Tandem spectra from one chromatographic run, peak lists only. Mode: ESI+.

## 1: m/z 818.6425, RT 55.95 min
760.8588,11
759.6713,7
677.7916,14
633.6994,3
552.4775,10
526.3796,3
506.5347,2
184.8954,2
184.0054,100

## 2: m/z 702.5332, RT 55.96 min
554.6192,4
400.6527,3
398.4480,3
390.2199,2
366.2674,8
365.2640,15
364.2611,12
339.2800,72
338.2769,100
337.2740,66
267.2886,3
266.2810,3
184.0743,5
95.0853,4

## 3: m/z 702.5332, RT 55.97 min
684.6922,27
683.7443,3
561.7120,3
366.3248,56
365.3362,100
364.3500,70
339.3324,17
338.3216,26
337.3369,16

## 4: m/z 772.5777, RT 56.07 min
740.6880,3
729.6335,74
713.5927,4
649.6804,6
631.6840,17
505.5395,5
504.4824,16
481.3348,2
478.4557,5
412.3383,6
186.0431,3
185.0270,5
184.0441,100

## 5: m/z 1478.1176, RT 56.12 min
1420.3247,19
918.9430,13
762.8754,15
761.8800,48
760.9268,43
745.7891,85
744.8323,100
743.7194,39
737.7490,17
736.7380,28
735.7379,49
734.8143,58
719.6833,52
718.7634,35

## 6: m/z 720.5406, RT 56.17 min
720.5335,7
596.5366,16
579.5261,73
578.5176,9
577.5168,5
404.9517,2
383.2299,2
312.1874,2
185.0765,4
184.0732,100
150.0207,2

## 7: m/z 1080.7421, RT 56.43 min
1063.8750,100
975.9573,3
919.9452,17
919.0403,6
901.9839,27
824.6602,3
739.8433,3
738.8486,3
595.8058,14
594.6312,5
577.6954,79
576.7005,27
558.6326,4
478.5206,4

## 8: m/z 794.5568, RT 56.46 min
654.3333,3
653.6856,100
652.7412,44
651.7504,10
184.0341,20

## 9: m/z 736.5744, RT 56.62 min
736.5779,2
186.0776,11
185.0768,28
184.0732,100

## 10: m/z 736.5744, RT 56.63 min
186.0010,10
184.9890,27
183.9936,100

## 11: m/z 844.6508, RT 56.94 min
826.9821,4
786.7696,100
785.7785,11
784.8651,5
703.6384,40
659.7822,27
657.9376,2
588.5853,2
578.6328,5
546.6332,3
283.2886,2
241.1813,2
184.0200,42

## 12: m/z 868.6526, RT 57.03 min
810.6976,100
809.5920,4
808.7057,22
685.6192,5
683.7662,37
629.6854,2
603.7000,3
586.3806,8
504.4392,26

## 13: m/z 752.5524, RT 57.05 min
734.7452,15
611.7119,16
416.4086,2
393.3798,2
392.3658,5
391.3142,4
390.3778,100
365.3661,3
364.3615,4
363.3961,29

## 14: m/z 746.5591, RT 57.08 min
728.8359,2
605.6556,100
604.7299,15
603.6229,9
184.9972,3
184.0225,22

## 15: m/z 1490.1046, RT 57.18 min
786.7623,21
760.8467,20
756.6935,8
746.7501,41
745.6857,92
744.7286,48
744.1135,13
742.9741,7
734.7456,21
730.6743,19
704.6966,9
605.7177,56
604.6259,100
603.7468,98

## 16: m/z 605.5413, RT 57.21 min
531.6250,24
530.5999,34
321.2713,22
320.3055,100
319.2757,74
268.2568,41
267.2811,44
265.2163,26
264.2487,73
263.2370,77
246.2165,18
245.0947,20
175.1741,19
163.0704,21

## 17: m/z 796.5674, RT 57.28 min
737.5876,5
655.6735,100
654.6732,36
653.6916,9
627.6943,3
529.5234,4
528.5071,3
184.9733,11
183.9924,70

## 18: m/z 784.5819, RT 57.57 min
725.6843,22
724.7217,62
723.8105,8
643.7661,6
642.7497,3
629.8505,5
628.8123,3
601.7345,4
600.7016,12
185.0699,3
184.0936,100

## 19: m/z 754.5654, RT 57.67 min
736.6988,32
735.7142,8
711.6317,10
695.6411,5
694.6748,5
613.6528,12
391.3657,33
390.3802,49
389.3864,23
366.3094,47
365.3256,100
364.3143,77
267.3149,2
266.2928,4

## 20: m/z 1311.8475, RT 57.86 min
1294.2054,100
1109.2179,38
1090.8795,32
971.7263,32
946.8995,17
928.9661,22
910.9274,15
907.2723,15
789.2670,15
787.8820,14
766.7893,20
674.2477,19
604.8724,42
525.3497,26

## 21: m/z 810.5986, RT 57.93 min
751.6879,17
750.7041,52
749.8488,6
627.7146,3
626.6941,8
524.5152,2
184.0618,100

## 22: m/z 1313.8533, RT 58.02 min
1296.7323,47
1296.0276,100
1287.4865,25
1245.8821,25
1206.8131,35
1093.2247,74
1092.4099,85
972.2853,37
930.1177,23
928.8294,81
809.5842,51
786.5477,38
669.4203,32
369.2786,35

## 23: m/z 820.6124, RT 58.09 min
761.6571,3
679.6499,3
552.4517,8
551.4218,12
550.3959,5
509.4874,2
283.2477,30
186.0262,7
184.9946,23
184.0101,100

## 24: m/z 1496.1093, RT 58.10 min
1437.2961,9
1242.1735,12
794.6138,90
775.7126,16
774.7814,9
762.7924,34
761.7632,34
760.7437,27
748.2253,10
735.7037,28
734.7346,18
720.7412,10
719.7411,15
653.6985,100

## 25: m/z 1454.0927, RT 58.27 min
974.8594,14
952.9410,15
752.6385,100
735.6755,2
734.6497,6
719.6937,2
702.6488,37
701.6499,2
611.6294,11
561.6234,7
392.3285,34
364.2832,11
361.2946,10
339.3027,4

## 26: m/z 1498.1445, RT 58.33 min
1480.5092,23
1456.0541,16
797.6969,18
780.8019,76
764.9493,15
756.9206,40
754.7678,39
752.6559,39
748.7832,15
745.7361,24
744.9200,25
736.6847,24
732.8926,13
718.7783,100

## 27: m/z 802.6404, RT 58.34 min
784.8286,6
770.7997,5
759.6481,6
758.6896,4
744.7252,100
743.7427,5
522.5318,13
418.4377,26
385.2989,7
185.0643,2
183.9748,38

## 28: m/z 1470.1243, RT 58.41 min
1452.3175,27
1411.1746,37
1410.1443,32
874.6915,32
873.6802,100
871.5693,92
869.8419,23
789.6885,22
780.7046,25
750.7707,25
736.7167,25
599.7021,37
597.7694,30
571.2781,21

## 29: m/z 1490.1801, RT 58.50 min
186.0772,4
185.0767,14
184.0731,100
124.9997,12
98.9839,5

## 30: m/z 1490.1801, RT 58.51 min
1431.1813,4
929.7853,4
928.7865,8
927.7039,3
760.7160,7
759.7101,13
758.7083,7
746.6960,47
745.7256,100
744.7402,59

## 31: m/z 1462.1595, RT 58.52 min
1403.1584,6
927.6929,7
901.7191,7
758.6931,14
744.6797,100
732.6767,11
718.6471,93

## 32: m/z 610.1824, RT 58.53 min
489.0561,2
418.9951,6
415.0370,10
400.9845,14
355.0700,100
344.9769,4
299.0617,17
285.0098,25
281.0512,18
266.9989,8
239.0950,11
221.0844,30
149.0449,16
147.0657,3

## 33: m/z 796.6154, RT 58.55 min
737.6851,12
655.7623,7
613.6738,3
527.4736,8
526.4651,5
509.6040,2
185.0331,15
184.0481,100

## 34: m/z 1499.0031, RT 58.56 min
1441.3651,9
1128.1482,3
796.7676,6
782.8253,18
770.8783,21
767.0447,6
758.8882,16
756.7933,100
744.7600,89
740.8807,3
734.7899,5
718.8470,14
561.7452,3
502.5113,3

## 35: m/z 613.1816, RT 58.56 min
418.0354,12
403.9821,11
358.0682,89
357.0679,100
356.0706,86
355.0702,46
283.0484,11
282.0513,10
281.0512,11
239.0954,10
223.0807,18
222.0852,17
221.0843,28
149.0449,16

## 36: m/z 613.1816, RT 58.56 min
595.9575,7
594.6859,6
580.2584,12
374.2530,5
358.1175,100
357.1324,100
356.1245,81
355.1098,45
308.3541,11
307.3779,11
283.1725,6
282.0944,4
277.2739,11
221.0592,4

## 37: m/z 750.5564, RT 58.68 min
707.4985,100
609.5204,25
587.5397,20
439.2232,14
414.2747,8
387.2871,5
361.2724,6
307.2992,14
186.0776,12
185.0768,23
184.0731,96
164.0082,51
145.9978,6
120.9660,23

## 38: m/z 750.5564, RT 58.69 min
732.7136,5
707.6233,100
663.5978,6
627.7481,4
626.7424,4
625.7576,5
609.6725,9
414.4341,10
392.4712,3
390.3287,24
364.3131,8
361.3468,7
185.0242,3
184.0739,23

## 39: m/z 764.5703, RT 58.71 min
404.2931,2
361.2740,5
186.0778,11
185.0770,12
184.0732,43
102.1275,100
100.1118,2

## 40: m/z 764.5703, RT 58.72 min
746.8041,3
705.6732,16
665.6060,6
664.6140,6
663.5718,4
623.6317,16
609.6586,24
404.3497,100
387.4002,5
378.3760,17
361.3237,8
186.0159,13
185.0170,11
184.0344,29

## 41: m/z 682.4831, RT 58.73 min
673.7487,13
665.6931,43
664.7303,69
652.7993,10
626.7200,10
601.4609,5
584.5941,9
558.6473,100
549.8611,9
537.7504,16
536.6893,29
535.7496,9
299.2119,16
264.2888,17

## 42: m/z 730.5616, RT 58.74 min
712.7313,31
711.7535,3
589.7265,5
394.3863,61
393.3956,100
392.4321,63
391.3690,5
339.3495,13
338.3412,22
337.3495,17
184.0378,2

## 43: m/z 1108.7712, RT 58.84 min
1090.9471,100
947.0176,9
946.3602,2
928.9714,18
784.9636,5
777.4137,2
766.8278,9
622.7420,10
605.4377,3
604.6867,65
586.7225,4
498.4190,7
264.2941,3

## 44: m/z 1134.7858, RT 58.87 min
1117.0009,100
972.9485,19
971.9731,7
954.9418,19
810.8823,5
809.7747,2
792.9665,9
792.3156,2
648.7939,8
630.7941,75
612.7852,5
264.2853,2

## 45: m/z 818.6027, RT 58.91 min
775.6850,52
759.7009,70
758.7213,59
757.8563,5
695.6776,6
677.7307,42
635.7493,2
633.7538,14
550.4882,17
508.5020,4
184.0450,100

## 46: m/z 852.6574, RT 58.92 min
834.8018,14
817.6860,12
794.7936,100
793.6125,64
792.8927,16
721.7127,17
720.8943,12
711.6190,14
669.7007,24
653.6143,11
579.2827,22
570.5800,10
488.4703,9
184.0493,11

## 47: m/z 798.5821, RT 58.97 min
755.4974,2
198.0891,3
187.0808,3
186.0776,21
185.0769,30
184.0732,100
146.9818,2
124.9998,3

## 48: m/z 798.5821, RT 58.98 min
755.6852,13
739.6843,19
738.7223,28
737.8268,3
657.7554,90
656.7870,32
655.7563,10
614.7604,4
529.4944,7
528.4974,7
527.4779,4
186.0538,21
185.0533,30
184.0583,100

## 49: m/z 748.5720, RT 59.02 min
607.7145,100
606.7325,12
605.7458,7
186.0289,3
185.0246,7
184.0281,36

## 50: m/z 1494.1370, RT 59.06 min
918.8466,4
774.8897,5
760.8533,9
760.0212,5
749.8440,5
748.8285,47
747.7253,72
746.7755,42
745.8486,3
734.8605,7
720.7585,4
607.7063,53
606.6868,100
605.6711,71

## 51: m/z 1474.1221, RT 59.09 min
1431.4512,10
996.9976,43
875.7628,7
873.6700,7
771.8113,6
769.8577,9
746.7570,70
744.7988,6
731.0120,6
728.7283,100
612.2760,6
605.7974,96
600.7260,8
392.4166,8

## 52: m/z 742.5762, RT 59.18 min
683.6014,44
682.6196,17
601.6066,4
559.6752,2
558.6061,3
502.4100,9
469.4951,3
183.9874,100

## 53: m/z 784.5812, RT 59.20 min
741.6417,11
725.6605,19
724.7010,55
723.7255,8
659.6833,2
643.7283,14
605.7542,2
601.7841,3
600.6744,5
185.0355,3
184.0360,100

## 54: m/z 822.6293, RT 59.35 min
763.7231,25
681.7676,92
680.9401,3
639.7594,10
554.5015,4
553.5612,7
509.5286,2
186.1100,8
185.0518,19
184.0345,100

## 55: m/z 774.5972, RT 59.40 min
731.5936,18
650.6970,7
633.6820,15
632.7310,5
186.0220,4
184.9863,7
183.9856,100

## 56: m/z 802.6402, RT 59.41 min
784.8151,10
770.8683,14
759.7062,47
744.8666,29
743.7200,9
679.7981,6
678.8257,6
661.7839,14
520.4481,36
418.4359,10
309.3645,9
283.3106,6
185.1451,17
184.0343,100

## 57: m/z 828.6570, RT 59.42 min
725.4756,2
645.4839,4
605.5530,3
490.2368,3
488.2231,4
462.3319,2
309.2786,23
220.0244,2
186.0772,3
185.0766,11
184.0731,100
146.9817,2
125.0000,3

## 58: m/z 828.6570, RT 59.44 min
811.9053,7
810.9443,11
785.8178,6
770.9360,15
769.6718,40
768.7579,100
687.5902,7
605.7758,48
490.5284,16
488.3624,9
464.4326,9
462.5158,7
309.3371,41
184.0678,20

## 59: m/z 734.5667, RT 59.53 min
610.6518,11
609.6444,12
593.6932,4
588.6311,3
587.6582,3
294.3225,6
183.9830,100

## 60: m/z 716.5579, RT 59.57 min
698.6622,13
392.3531,4
378.3396,100
364.3269,3
339.3595,26

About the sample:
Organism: Papio anubis
Acquired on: LTQ Orbitrap Velos (Thermo Scientific)
Preparation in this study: Lipid extraction from fetal left ventricle tissue; nanoACQUITY UPLC HSS T3 reverse-phase column, positive ESI, LTQ Orbitrap Velos, m/z 200-2000.
This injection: material: fetal cardiac tissue
Data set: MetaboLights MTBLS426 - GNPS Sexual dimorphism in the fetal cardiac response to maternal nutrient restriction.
